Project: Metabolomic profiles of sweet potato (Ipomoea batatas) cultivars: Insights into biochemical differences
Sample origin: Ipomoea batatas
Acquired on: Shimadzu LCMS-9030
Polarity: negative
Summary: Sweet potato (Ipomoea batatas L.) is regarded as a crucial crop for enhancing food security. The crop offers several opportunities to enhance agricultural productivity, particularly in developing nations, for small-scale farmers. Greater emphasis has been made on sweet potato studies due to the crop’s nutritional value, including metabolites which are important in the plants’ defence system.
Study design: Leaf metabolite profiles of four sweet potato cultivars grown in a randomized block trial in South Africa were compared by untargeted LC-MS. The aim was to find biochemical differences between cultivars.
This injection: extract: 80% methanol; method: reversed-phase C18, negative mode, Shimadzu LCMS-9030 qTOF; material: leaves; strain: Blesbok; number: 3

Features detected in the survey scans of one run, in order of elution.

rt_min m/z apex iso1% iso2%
3.63 399.1300 3.6e3 22 -
3.63 705.1684 3.4e3 36 -
3.63 717.1449 2.1e3 - -
3.63 438.1383 1.7e3 - -
3.63 761.1989 1.0e3 - -
3.64 273.0075 2.4e3 - -
3.64 381.0827 1.4e3 - -
3.64 741.2618 1.0e3 - -
3.64 401.1447 1.8e3 - -
3.64 433.5988 1.6e3 - -
3.64 545.1478 1.3e3 - -
3.64 643.1322 9.4e2 - -
3.65 455.0982 1.8e3 - -
3.65 383.0989 1.7e3 33 -
3.65 214.1086 1.1e3 - -
3.65 517.1337 9.2e2 - -
3.65 775.3408 1.6e3 40 -
3.65 797.3228 1.4e3 50 -
3.65 469.1432 1.4e3 - -
3.65 925.2274 1.0e3 - -
3.65 351.1300 3.1e3 - -
3.65 597.1297 3.0e3 35 -
3.65 691.1483 2.4e3 - -
3.65 718.1473 1.0e3 - -
3.66 777.2624 1.2e3 - -
3.66 389.1323 1.0e3 - -
3.66 487.1287 9.9e2 - -
3.66 773.1939 3.1e3 - -
3.66 491.1260 1.9e3 - -
3.66 241.0565 1.6e3 - -
3.66 593.1556 1.2e3 - -
3.66 919.2566 1.1e3 - -
3.66 967.2385 1.1e3 - -
3.66 692.1616 2.1e3 - -
3.66 390.1749 1.0e3 - -
3.66 544.0495 1.0e3 - -
3.67 473.1311 2.4e3 34 -
3.67 319.1401 1.6e3 - -
3.67 775.1822 1.5e3 - -
3.67 691.2659 1.4e3 - -
3.67 372.1020 1.4e3 - -
3.67 774.1973 1.2e3 - -
3.67 935.2327 9.5e2 - -
3.68 517.1415 1.2e3 - -
3.68 679.1799 1.1e3 - -
3.68 900.2319 1.1e3 - -
3.68 681.2390 1.0e3 - -
3.68 433.0975 3.2e3 - -
3.68 240.0624 2.2e3 - -
3.68 727.2469 1.5e3 - -
3.68 543.0461 3.0e3 - -
3.68 307.0838 3.0e3 - -
3.68 551.1782 1.7e3 - -
3.68 533.2661 1.1e3 - -
3.69 601.1658 1.3e3 - -
3.69 663.1726 1.1e3 - -
3.69 207.0511 9.1e2 - -
3.69 307.0681 1.6e3 - -
3.69 889.1872 1.5e3 - -
3.69 206.0822 1.5e3 - -
3.69 503.1448 1.3e3 - -
3.69 825.2238 1.0e3 - -
3.69 899.2270 1.9e3 - -
3.69 818.1748 1.5e3 61 -
3.69 803.1876 1.5e3 - -
3.69 571.0779 1.5e3 - -
3.69 347.1349 1.1e3 - -
3.69 885.4334 9.8e2 81 -
3.69 728.2498 8.9e2 - -
3.70 516.1332 3.4e3 - -
3.70 657.1878 3.3e3 39 -
3.70 838.2247 2.2e3 - -
3.70 629.0853 2.0e3 - -
3.70 865.1998 1.5e3 56 -
3.70 695.3151 1.9e3 - -
3.70 532.2624 1.2e3 - -
3.70 517.1246 9.9e2 - -
3.70 386.1180 2.4e3 - -
3.70 999.2631 1.8e3 - -
3.70 397.1144 1.5e3 - -
3.70 929.2410 1.4e3 - -
3.71 547.1097 1.3e3 - -
3.71 429.1776 1.3e3 - -
3.71 533.2300 1.1e3 - -
3.71 564.1464 1.0e3 - -
3.71 779.2053 1.0e3 - -
3.71 530.1231 9.2e2 - -
3.71 203.0923 2.3e3 - -
3.71 821.3319 1.7e3 - -
3.71 524.1253 1.7e3 - -
3.71 445.1384 9.5e2 - -
3.72 161.0815 3.5e3 - -
3.72 421.1366 2.9e3 29 -
3.72 281.1396 2.1e3 - -
3.72 469.1370 1.8e3 - -
3.72 839.2205 1.7e3 - -
3.72 517.1422 1.3e3 - -
3.72 564.1816 1.3e3 - -
3.72 425.1465 1.2e3 - -
3.72 463.2560 1.2e3 - -
3.72 629.0637 1.1e3 - -
3.72 403.1610 1.0e3 - -
3.72 533.2760 1.0e3 - -
3.72 545.1479 9.6e2 - -
3.72 375.1314 3.2e3 26 -
3.72 359.0774 3.1e3 24 -
3.72 843.1762 1.9e3 43 -
3.72 563.1775 1.9e3 - -
3.72 432.1963 1.9e3 - -
3.72 999.2220 1.2e3 - -
3.72 604.1344 9.7e2 - -
3.72 497.2230 9.4e2 - -
3.72 563.1418 1.8e3 - -
3.72 261.1342 1.6e3 - -
3.72 407.1097 1.2e3 - -
3.72 873.1023 1.0e3 76 -
3.72 667.6538 9.3e2 - -
3.72 690.1442 9.3e2 - -
3.73 491.1209 2.3e3 45 -
3.73 977.2024 1.8e3 - -
3.73 837.1976 1.6e3 - -
3.73 587.1063 1.0e3 - -
3.73 410.0930 2.0e3 43 -
3.73 391.0707 1.7e3 - -
3.73 439.0837 1.6e3 - -
3.73 698.1715 1.2e3 - -
3.73 667.1515 1.4e3 - -
3.73 479.2502 1.3e3 - -
3.73 527.1101 1.1e3 - -
3.73 671.1627 9.2e2 - -
3.74 733.2398 2.0e3 38 -
3.74 998.2168 1.8e3 - -
3.74 709.1432 1.7e3 - -
3.74 421.1659 1.5e3 - -
3.74 531.2401 1.5e3 - -
3.74 689.1333 1.3e3 - -
3.74 545.1338 1.2e3 - -
3.74 636.1664 9.2e2 - -
3.74 441.1413 3.4e3 25 -
3.74 465.1160 2.7e3 - -
3.74 338.0958 1.8e3 - -
3.74 548.1501 1.7e3 - -
3.74 901.2434 1.7e3 48 -
3.74 601.1591 1.3e3 - -
3.74 317.0706 1.2e3 - -
3.74 715.1545 1.1e3 - -
3.74 553.2088 1.1e3 - -
3.74 561.1263 2.5e3 43 -
3.74 347.0781 1.9e3 46 -
3.74 526.1124 1.8e3 32 -
3.74 978.2058 1.4e3 - -
3.74 497.1273 1.2e3 - -
3.74 675.1411 1.0e3 - -
3.74 659.1284 1.0e3 - -
3.75 425.1127 3.2e3 - -
3.75 635.1632 2.4e3 - -
3.75 663.1412 2.2e3 58 -
3.75 523.1195 1.8e3 54 -
3.75 865.1749 1.6e3 - -
3.75 725.1752 1.3e3 47 -
3.75 472.1549 1.3e3 - -
3.75 357.2151 1.2e3 - -
3.75 529.1016 1.1e3 - -
3.75 467.1169 1.1e3 - -
3.75 385.1651 1.0e3 - -
3.75 797.2527 9.0e2 - -
3.75 475.1462 2.4e3 - -
3.75 563.2354 2.2e3 - -
3.75 605.1453 2.1e3 - -
3.75 597.1296 2.1e3 32 -
3.75 393.0389 2.0e3 - -
3.75 883.1990 1.3e3 - -
3.75 583.1504 1.3e3 - -
3.75 515.2299 1.2e3 - -
3.75 613.1224 1.2e3 - -
3.75 507.1514 1.2e3 - -
3.75 349.1875 1.0e3 - -
3.75 283.0860 1.0e3 - -
3.75 529.1584 9.3e2 - -
3.75 530.1263 9.3e2 - -
3.76 439.1258 2.5e3 25 -
3.76 457.1359 2.0e3 - -
3.76 403.0682 2.0e3 32 -
3.76 297.0981 1.9e3 - -
3.76 413.1458 1.6e3 - -
3.76 699.1598 1.0e3 - -
3.76 516.2514 2.3e3 - -
3.76 773.1849 2.1e3 53 -
3.76 437.2035 2.0e3 28 -
3.76 477.2361 9.1e2 - -
3.76 823.1968 3.3e3 - -
3.76 663.1748 3.3e3 40 54
3.76 383.1386 2.6e3 23 -
3.76 573.0570 2.0e3 - -
3.76 519.1200 1.6e3 - -
3.76 899.1739 1.6e3 55 -
3.76 707.1560 1.3e3 - -
3.76 809.2136 1.2e3 - -
3.76 799.2140 1.2e3 - -
3.77 763.2081 2.0e3 - -
